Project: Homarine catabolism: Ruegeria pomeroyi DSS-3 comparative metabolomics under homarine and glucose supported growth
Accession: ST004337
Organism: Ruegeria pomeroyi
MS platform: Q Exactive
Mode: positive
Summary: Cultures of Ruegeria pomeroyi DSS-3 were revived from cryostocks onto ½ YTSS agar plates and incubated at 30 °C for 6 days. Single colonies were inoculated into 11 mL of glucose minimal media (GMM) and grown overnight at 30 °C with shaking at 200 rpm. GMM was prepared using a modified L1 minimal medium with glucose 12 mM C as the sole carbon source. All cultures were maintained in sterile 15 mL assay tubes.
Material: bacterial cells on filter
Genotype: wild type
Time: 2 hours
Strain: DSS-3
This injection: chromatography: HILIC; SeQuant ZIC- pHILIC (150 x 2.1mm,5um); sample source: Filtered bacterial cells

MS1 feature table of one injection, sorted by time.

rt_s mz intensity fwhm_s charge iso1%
773 178.9928 2.0e5 10 1 6
773 428.0371 1.5e5 21 1 12
773 194.9669 2.4e4 7 - -
773 506.0144 2.1e4 23 - -
773 200.9748 5.6e4 10 - -
773 276.1556 3.2e4 14 - -
773 240.9673 1.8e4 11 - -
775 138.0914 5.8e4 6 - -
777 527.9964 1.7e4 21 - -
778 484.1172 1.3e5 18 - -
778 528.0814 1.8e4 18 - -
778 401.8873 1.8e4 47 - -
778 506.0994 5.9e4 15 1 19
779 198.9650 2.8e4 10 - -
780 485.1201 2.3e4 18 - -
782 60.0582 1.3e5 14 - -
782 399.8912 1.7e4 64 - -
784 702.2073 1.7e4 15 - -
785 105.0428 9.4e4 19 - -
785 80.0502 9.1e4 63 - -
785 138.0914 5.7e4 6 - -
785 112.0622 4.1e4 24 - -
785 283.0191 2.5e4 26 - -
785 152.1072 1.6e4 16 - -
785 151.0968 1.6e4 169 - -
787 427.0956 4.1e4 17 - -
787 280.8999 1.6e4 63 - -
788 75.0560 9.2e4 11 - -
788 273.0371 1.6e4 13 - -
789 338.8701 1.8e4 35 - -
790 218.9366 7.1e4 64 - -
790 138.0914 5.8e4 13 - -
790 300.8852 4.3e4 58 - -
790 157.0286 2.9e4 105 - -
790 275.9281 1.9e4 58 - -
791 219.0055 3.1e4 13 - -
791 313.0296 3.0e4 16 - -
791 240.9185 2.9e4 51 - -
791 294.8772 2.4e4 53 - -
791 232.1406 1.9e4 23 - -
791 138.0551 1.8e4 36 - -
792 278.9033 1.1e5 58 - -
792 106.0527 1.6e4 8 - -
792 584.0890 1.6e4 11 - -
793 141.0005 6.6e4 10 - -
793 400.8877 6.1e4 54 - -
793 140.9592 4.8e4 62 - -
793 197.1225 4.1e4 48 - -
793 294.9726 2.5e4 96 - -
793 316.9546 1.7e4 37 - -
794 165.0677 1.8e4 36 - -
795 144.9276 1.3e5 57 - -
795 62.9825 1.3e5 83 - -
795 168.9462 4.7e4 51 - -
795 203.9558 3.6e4 51 - -
796 315.9207 2.5e4 49 - -
796 452.8811 1.6e4 57 - -
797 156.9908 4.7e4 4 - -
797 366.0969 3.4e4 11 - -
797 210.0974 1.7e4 15 - -
797 107.9673 1.6e4 59 - -
798 291.1300 5.5e4 12 - -
798 356.8807 5.0e4 58 1 25
798 84.9119 2.1e4 126 - -
798 279.9029 2.1e4 52 - -
798 106.0529 1.7e4 6 - -
798 148.0727 1.6e4 43 - -
798 438.8293 1.5e4 41 - -
799 78.9564 4.6e4 64 - -
799 259.1477 1.9e4 100 - -
800 234.9180 3.8e4 47 - -
800 162.9292 3.2e4 51 - -
800 252.0458 2.8e4 111 - -
800 416.8472 2.3e4 45 - -
800 234.9106 1.8e4 51 - -
801 141.0005 6.8e4 38 - -
801 378.8625 2.7e4 51 - -
802 127.0729 3.1e4 234 - -
802 416.8622 1.7e4 39 - -
803 202.9218 4.4e4 48 - -
803 96.9579 2.5e4 57 - -
803 122.0066 1.7e4 59 - -
804 123.0406 1.0e5 142 - -
808 322.9105 1.7e4 56 - -
809 490.9921 2.0e4 13 - -
810 469.0102 5.1e4 12 - -
810 413.0145 4.3e4 15 - -
810 368.0537 2.7e4 14 - -
811 391.0325 1.4e5 14 1 12
811 364.0655 2.1e4 15 - -
812 140.0371 2.2e4 4 - -
813 80.0502 8.7e4 15 - -
813 157.0420 3.1e4 18 - -
814 447.0281 3.6e4 13 - -
814 239.9519 2.0e4 10 - -
815 217.9699 7.7e4 11 - -
815 370.0541 4.4e4 16 - -
815 261.0372 3.6e4 13 - -
815 141.0510 2.5e4 103 - -
815 140.0374 2.1e4 10 - -
815 258.9966 1.7e4 8 - -
816 299.0851 8.0e4 12 1 11
816 225.0161 4.6e4 12 - -
816 305.0011 3.7e4 13 - -
816 360.9964 3.5e4 15 - -
816 140.0108 1.8e4 16 - -
817 283.0191 1.0e5 14 - -
817 321.0672 2.7e4 11 - -
817 106.0530 1.6e4 26 - -
818 127.0392 4.3e4 13 - -
818 243.0267 2.7e4 12 - -
818 382.9783 2.1e4 15 - -
819 278.0637 4.5e4 13 - -
819 98.9847 3.8e4 16 - -
822 164.9301 1.9e4 14 - -
823 263.0876 3.9e4 14 - -
823 529.9858 3.1e4 17 - -
824 508.0037 1.5e5 22 1 12
824 570.9995 4.4e4 18 1 27
825 744.0835 4.5e4 21 - -
825 220.9256 3.1e4 16 - -
825 142.9482 2.9e4 14 - -
825 338.8857 2.1e4 10 - -
825 529.9706 1.5e4 21 - -
826 140.0365 1.6e4 9 - -
826 360.8677 1.6e4 9 - -
827 84.0451 2.0e5 8 - -
827 87.0923 1.2e5 5 - -
827 97.0766 1.2e5 4 - -
827 111.0921 6.9e4 4 - -
827 138.0915 6.2e4 32 - -
827 126.1029 4.1e4 4 - -
827 124.0872 3.5e4 117 - -
827 117.0663 3.3e4 4 - -
827 117.1026 3.2e4 4 - -
827 171.0766 2.6e4 10 - -
827 129.1025 2.5e4 9 - -
827 170.0272 1.8e4 71 - -
827 136.0870 1.7e4 41 - -
827 141.0740 1.6e4 11 - -
828 149.0639 4.0e4 9 - -
828 204.9132 2.4e4 12 - -
829 308.0912 1.3e5 13 1 15
829 340.0812 8.7e4 9 1 13
829 180.8945 5.8e4 11 - -
829 290.0984 4.3e4 8 - -
829 284.8700 4.2e4 7 - -
829 270.1483 2.6e4 19 - -
829 140.0214 2.3e4 108 - -
829 239.9228 2.2e4 11 - -
829 160.0354 1.8e4 11 - -
829 300.8439 1.7e4 9 - -
830 183.9653 1.1e5 16 - -
830 240.9568 3.5e4 11 - -
830 198.9437 2.0e4 14 - -
831 278.8620 6.9e4 12 - -
831 158.9126 5.1e4 17 - -
831 382.8372 5.0e4 12 - -
831 317.0981 3.5e4 10 - -
831 340.8653 2.8e4 12 - -
831 338.9242 2.6e4 12 - -
831 261.9426 2.0e4 13 - -
831 236.8899 2.0e4 12 - -
831 193.1338 1.6e4 154 - -
831 199.1806 1.6e4 98 - -
832 257.9326 8.7e4 14 - -
832 220.9160 6.6e4 15 - -
832 422.0360 3.2e4 16 - -
832 398.8115 2.9e4 9 - -
832 492.3241 2.4e4 31 - -
832 240.9060 2.4e4 13 - -
832 377.8820 2.3e4 11 - -
832 264.8840 2.1e4 14 - -
832 297.8977 1.7e4 10 - -
833 372.9266 3.3e4 12 - -
833 492.8761 1.6e4 11 - -
834 412.8913 1.7e4 8 - -
835 166.0500 1.6e4 122 - -
836 115.1233 3.8e4 120 - -
837 176.9616 3.2e4 17 - -
837 487.9207 2.4e4 13 - -
838 75.0560 1.0e5 49 - -
838 262.0923 2.5e4 10 - -
838 602.9145 2.4e4 12 - -
839 191.1027 1.0e5 14 - -
839 299.0850 2.7e4 9 - -
839 128.0709 2.1e4 28 - -
839 635.1410 2.1e4 13 - -
839 717.9084 1.9e4 10 - -
839 234.1854 1.8e4 118 - -
840 215.0811 1.3e5 15 - -
840 669.0795 1.0e5 12 - -
840 259.0923 7.0e4 11 1 18
840 186.9560 3.0e4 7 - -
840 259.0985 1.8e4 4 - -
840 213.0848 1.6e4 8 - -
841 307.0834 6.2e4 16 2 30
841 256.1657 1.8e4 19 - -
841 733.1086 1.5e4 12 - -
842 106.0530 2.0e4 35 - -
843 671.0754 4.4e4 15 1 40
843 674.0739 3.3e4 16 1 40
843 670.0823 2.5e4 14 - -
844 177.0453 2.4e4 9 - -
845 772.0408 1.7e4 14 - -
846 711.1273 1.1e5 15 1 26
846 556.1382 1.8e4 18 - -
847 218.9749 6.6e4 19 - -
847 150.0915 1.9e4 55 - -
848 260.0014 1.6e5 19 1 8
848 765.4951 4.8e4 13 1 60
848 481.9039 3.6e4 12 - -
849 60.0582 1.8e5 61 - -
849 575.9772 1.3e5 7 - -
849 367.9712 8.2e4 11 - -
849 597.9592 7.2e4 10 - -
849 134.0249 5.3e4 9 - -
849 366.9096 5.0e4 13 - -
849 880.4892 4.3e4 14 1 70
849 650.5009 3.6e4 11 - -
849 690.9713 3.1e4 7 - -
849 577.9735 2.9e4 9 - -
849 767.0467 2.6e4 12 1 29
849 407.9362 2.4e4 12 - -
849 187.0004 2.3e4 33 - -
849 596.9969 2.2e4 6 - -
849 462.9788 1.6e4 6 - -
850 365.0109 1.6e5 8 - -
850 460.9829 8.8e4 8 - -
850 232.9911 8.0e4 10 - -
850 482.9653 7.3e4 12 - -
850 249.0203 7.0e4 9 - -
850 292.9421 6.9e4 13 - -
850 135.0321 6.7e4 9 - -
850 116.0016 6.5e4 9 - -
850 134.0274 5.9e4 10 - -
850 244.0238 5.0e4 18 - -
850 364.0135 4.1e4 7 - -
850 153.9572 3.7e4 12 - -
850 345.9891 3.5e4 6 - -
850 60.0674 3.1e4 42 - -
850 596.8974 3.0e4 10 - -
850 535.5069 2.8e4 7 - -
850 651.4992 2.5e4 11 - -
850 711.9908 2.1e4 6 - -
850 465.9255 1.9e4 7 - -
851 138.0914 7.7e4 361 - -
851 179.0098 6.1e4 13 - -
851 93.0453 2.0e4 158 - -
851 119.0837 2.0e4 35 - -
851 599.9558 1.7e4 13 - -
851 254.9731 1.6e4 24 - -
851 325.9992 1.5e4 27 - -
852 333.9687 5.4e4 14 - -
852 235.9507 4.3e4 13 - -
852 236.9855 2.1e4 19 - -
852 202.9974 2.0e4 20 - -
852 211.0052 1.8e4 23 - -
852 231.9942 1.6e4 8 - -
853 210.0585 3.1e4 35 - -
854 882.4851 1.7e4 11 - -
854 250.9880 4.7e4 70 - -
854 276.1557 1.9e4 10 - -
855 256.2636 2.4e4 83 - -
858 95.0246 9.0e4 269 - -
858 304.1616 2.6e4 15 - -
858 404.0255 1.7e4 20 - -
859 827.9462 2.3e4 8 - -
860 248.0766 7.1e4 10 - -
860 278.0872 5.7e4 10 - -
860 712.9532 4.1e4 24 - -
861 717.9077 2.1e4 6 - -
862 215.0811 1.2e5 11 - -
862 176.9616 3.6e4 28 - -
862 372.9265 3.0e4 8 - -
862 602.9145 2.7e4 7 - -
862 487.9205 2.2e4 7 - -
864 257.9325 9.2e4 13 - -
864 412.8912 1.8e4 13 - -
864 261.9425 1.8e4 16 - -
864 297.8976 1.7e4 19 - -
865 278.8620 7.9e4 24 - -
865 220.9160 5.9e4 35 - -
865 240.9060 2.6e4 13 - -
865 377.8817 2.4e4 9 - -
865 264.8840 2.1e4 19 - -
865 273.9065 1.6e4 17 - -
865 382.8369 5.1e4 17 - -
865 190.9717 3.9e4 10 - -
865 338.9240 3.3e4 16 - -
865 398.8114 2.7e4 20 - -
865 340.8652 2.5e4 23 - -
865 186.0164 1.9e4 11 - -
865 236.8899 1.6e4 26 - -
867 183.9653 1.2e5 39 - -
867 158.9126 6.1e4 57 - -
867 212.9537 2.2e4 12 - -
868 75.0560 1.2e5 28 - -
868 84.0644 1.1e5 332 - -
868 73.0768 4.9e4 4 - -
868 156.9908 4.7e4 4 - -
868 147.0765 4.1e4 29 - -
868 87.0923 3.5e4 4 - -
868 198.9437 3.3e4 52 - -
868 246.9672 2.6e4 12 - -
869 268.9492 2.7e4 12 - -
869 144.9345 1.9e4 33 - -
870 168.9898 3.8e4 12 - -
870 215.0163 3.3e4 16 - -
870 134.0450 1.6e4 32 - -
870 148.1059 1.7e5 9 - -
870 308.0912 8.5e4 28 1 13
870 356.0760 4.2e4 10 - -
873 270.1482 2.8e4 19 - -
873 281.9833 1.6e4 43 - -
876 102.0554 3.0e4 49 - -
876 276.9208 2.7e4 39 - -
876 224.9792 1.7e4 41 - -
877 284.8699 3.8e4 38 - -
877 318.8928 3.8e4 54 - -
877 300.8439 2.0e4 23 - -
878 240.9568 4.8e4 145 - -
881 140.0374 1.9e4 12 - -
883 180.8945 7.3e4 134 - -
885 92.0712 2.0e4 104 - -
889 484.9761 1.6e4 21 - -
890 261.1211 3.6e4 60 - -
890 502.0027 3.5e4 17 - -
892 399.1447 2.9e4 51 - -
893 306.0754 5.0e4 13 - -
893 262.8975 2.1e4 89 - -
894 105.0744 4.4e4 122 - -
899 444.0319 2.3e4 14 - -
899 340.8750 2.3e4 34 - -
902 60.0582 1.3e5 16 - -
906 100.0762 1.0e5 60 - -
909 211.1695 2.0e4 156 - -
910 239.9228 3.9e4 186 - -
911 60.0582 1.3e5 4 - -
911 125.0824 3.2e4 29 - -
912 483.9922 3.3e4 21 - -
915 204.9131 3.1e4 136 - -
916 141.0005 7.5e4 104 - -
916 90.0919 7.1e4 515 - -
919 316.1884 3.4e4 158 - -
922 60.0582 1.6e5 10 - -
923 62.9825 1.1e5 58 - -
923 87.0923 6.2e4 4 - -
923 111.0921 4.2e4 4 - -
923 170.0272 3.2e4 4 - -
923 230.0848 2.9e4 3 - -
923 117.0662 2.6e4 6 - -
923 126.1029 1.9e4 9 - -
923 420.3320 1.7e4 200 - -
923 129.1025 1.7e4 16 - -
923 270.1483 1.7e4 9 - -
923 150.1027 1.7e4 70 - -
923 117.1026 1.6e4 65 - -
924 256.2273 1.8e4 327 - -
926 60.0582 1.4e5 9 - -
931 75.0560 1.1e5 50 - -
931 298.9024 3.2e4 80 - -
934 60.0582 1.4e5 14 - -
939 164.1263 7.4e4 95 - -
939 111.0687 4.2e4 19 - -
939 254.9389 1.8e4 104 - -
940 220.9255 8.0e4 163 - -
940 750.2950 6.3e4 14 1 41
942 356.8806 2.3e4 34 - -
945 106.0530 1.7e4 89 - -
946 100.0762 1.1e5 23 - -
946 80.0502 9.8e4 169 - -
946 72.0815 9.3e4 21 - -
946 112.0622 5.2e4 18 - -
946 96.0562 3.0e4 13 - -
946 201.1024 2.1e4 39 - -
947 64.0166 1.7e5 92 - -
947 75.0560 1.3e5 27 - -
948 120.0559 2.0e4 35 - -
949 146.0933 2.0e4 68 - -
949 277.0977 2.0e4 27 - -
950 166.1357 9.8e4 104 - -
950 234.0772 9.1e4 209 - -
950 140.9592 3.6e4 196 - -
950 252.0457 2.9e4 123 - -
952 88.0763 1.1e5 91 - -
952 105.0428 4.6e4 59 - -
953 160.9015 2.4e4 162 - -
954 100.0762 1.1e5 347 - -
955 60.0582 1.6e5 32 - -
955 523.9982 2.1e4 20 - -
956 142.9482 8.1e4 89 - -
959 278.9033 5.4e4 173 - -
959 142.1228 1.7e4 131 - -
960 250.0511 2.9e4 51 - -
960 186.1854 1.6e4 42 - -
961 881.2674 2.5e4 11 - -
961 242.9075 2.5e4 116 - -
961 275.9280 1.9e4 165 - -
963 63.0642 2.2e4 178 - -
